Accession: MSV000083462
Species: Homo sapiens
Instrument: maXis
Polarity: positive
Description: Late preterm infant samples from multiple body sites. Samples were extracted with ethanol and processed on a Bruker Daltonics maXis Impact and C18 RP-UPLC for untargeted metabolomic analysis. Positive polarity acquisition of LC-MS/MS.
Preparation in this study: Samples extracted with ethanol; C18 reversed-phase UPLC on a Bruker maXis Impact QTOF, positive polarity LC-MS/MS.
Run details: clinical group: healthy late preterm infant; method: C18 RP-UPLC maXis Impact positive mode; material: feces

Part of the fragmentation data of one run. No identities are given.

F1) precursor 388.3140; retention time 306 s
85.0313	100
86.0341	4
121.1042	6
135.1196	5
144.1052	17
191.1829	11
209.1944	9
311.2281	29
312.2315	5
388.3140	100

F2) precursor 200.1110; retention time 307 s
80.0534	5
106.0677	15
107.0753	14
108.0471	16
109.0549	100
110.0595	6
167.0774	3
185.0871	6
198.0957	3
200.1114	30

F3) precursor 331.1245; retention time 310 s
85.0325	3
105.0361	23
121.0312	44
121.0677	2
122.0342	4
149.0629	100
150.0650	9
165.0578	55
166.0620	3

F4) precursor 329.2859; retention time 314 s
84.0836	11
85.0313	4
105.0361	30
121.0309	23
130.0873	5
149.0627	100
165.0583	56
166.0619	5
269.1352	9
297.1308	8

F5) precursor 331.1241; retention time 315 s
85.0316	3
105.0360	27
121.0315	25
149.0625	100
150.0663	7
165.0580	54
166.0617	5

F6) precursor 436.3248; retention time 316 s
110.0735	76
111.0776	4
156.0800	100
157.0832	9
276.2010	4
372.3088	5
418.3138	22
419.3137	5
433.2635	4
436.3212	6

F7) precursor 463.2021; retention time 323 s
107.0874	2
121.0672	2
133.1034	2
233.0796	3
243.0878	5
347.1177	18
348.1205	2
461.2510	3
461.2940	4
463.2031	100

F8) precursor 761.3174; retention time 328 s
299.1440	100
300.1473	18
301.1502	2
313.1595	4
475.1795	43
476.1821	12

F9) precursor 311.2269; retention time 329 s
93.0708	9
95.0889	11
105.0351	43
119.0513	22
121.1018	8
131.0880	13
142.0807	8
145.1038	10
149.0627	100
157.1037	9

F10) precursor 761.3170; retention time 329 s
299.1438	100
300.1470	18
301.1508	2
313.1600	7
475.1789	44
476.1826	12
477.1858	2

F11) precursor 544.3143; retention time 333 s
121.0662	3
133.0890	3
162.1154	100
163.1192	11
233.0849	4
337.1109	12
338.1133	3
383.2070	6
485.2431	13
486.2454	3

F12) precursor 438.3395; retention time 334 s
95.0625	3
110.0733	78
111.0760	4
121.0664	4
156.0794	100
157.0820	8
374.3239	5
420.3291	28
421.3324	8
438.3391	8

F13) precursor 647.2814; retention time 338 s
299.1429	91
300.1467	20
301.1235	10
327.1371	10
335.2249	16
337.1094	100
338.1111	9
441.1740	15
443.1866	10
647.2827	43

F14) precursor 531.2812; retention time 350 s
107.0868	4
118.0884	12
119.0874	100
120.0905	10
133.0675	17
135.0827	13
263.1299	11
264.1319	4
529.2883	5
529.3519	7

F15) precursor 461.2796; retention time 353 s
125.0981	23
189.1152	14
227.1300	30
245.1402	14
398.3117	13
416.3231	46
444.3176	9
458.3239	9
459.2879	21
459.3338	100

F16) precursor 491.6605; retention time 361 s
105.0349	40
149.0610	63
215.0243	11
285.0668	9
334.0994	100
335.1020	13
371.0832	13
389.0943	10
475.1106	30
476.1144	9

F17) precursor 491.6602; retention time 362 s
105.0349	40
149.0611	61
215.0243	10
285.0664	9
334.0993	100
335.1022	12
371.0833	12
389.0937	9
475.1108	29
476.1147	8

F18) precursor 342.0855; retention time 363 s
105.0352	100
149.0612	64
150.9858	20
163.0761	10
168.9968	8
195.0118	10
212.9854	15
230.9961	7
239.0015	16
283.0283	20

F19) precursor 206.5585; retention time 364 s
77.0404	12
95.0500	25
105.0364	100
150.9851	9
160.9935	33
179.0023	45
197.0143	85

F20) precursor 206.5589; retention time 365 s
77.0414	16
95.0507	18
105.0359	100
106.0382	12
117.0023	5
150.9845	9
160.9934	14
179.0025	39
197.0141	82
198.0190	5

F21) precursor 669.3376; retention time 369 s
337.1069	10
353.2033	9
355.2182	12
371.2121	34
373.2289	100
374.2330	21
389.2225	9
391.2388	34
392.2427	8
669.3353	20

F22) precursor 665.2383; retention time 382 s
335.2188	3
337.1058	72
338.1093	15
347.2171	2
351.1218	100
352.1254	20
353.1277	4

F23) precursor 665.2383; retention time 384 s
337.1055	74
338.1083	15
339.1129	3
347.1764	4
347.2192	3
351.1213	100
352.1252	22
353.1270	4
371.2101	3
663.4304	3

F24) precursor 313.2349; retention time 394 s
105.0339	40
106.0368	3
125.0599	4
149.0597	100
150.0634	5
311.1889	3
313.2351	24

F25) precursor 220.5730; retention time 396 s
77.0397	12
95.0508	12
105.0338	92
106.0376	9
150.9846	27
160.9917	13
178.9995	48
197.0129	89
198.0155	9
215.0221	100

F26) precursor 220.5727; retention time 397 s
77.0401	6
95.0504	14
105.0369	69
106.0378	5
150.9843	13
160.9899	17
179.0017	34
197.0115	46
215.0217	100
216.0260	9

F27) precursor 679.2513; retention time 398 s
335.2179	4
337.1040	100
338.1071	21
339.1101	2
365.1355	63
366.1384	15
367.1400	2

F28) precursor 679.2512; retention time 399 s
335.2184	4
337.1041	100
338.1075	18
339.1076	3
365.1356	65
366.1389	14
676.4036	3
676.9052	4

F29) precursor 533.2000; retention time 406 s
105.0336	85
163.0748	100
215.0216	12
301.1088	27
362.1267	73
381.0997	13
399.1103	49
503.1362	74
504.1400	23
521.1462	28

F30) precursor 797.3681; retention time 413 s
133.0858	4
365.1342	46
366.1364	9
455.2229	100
456.2271	22
457.2272	5
793.4723	17
793.9734	42
794.4769	23
794.9751	10
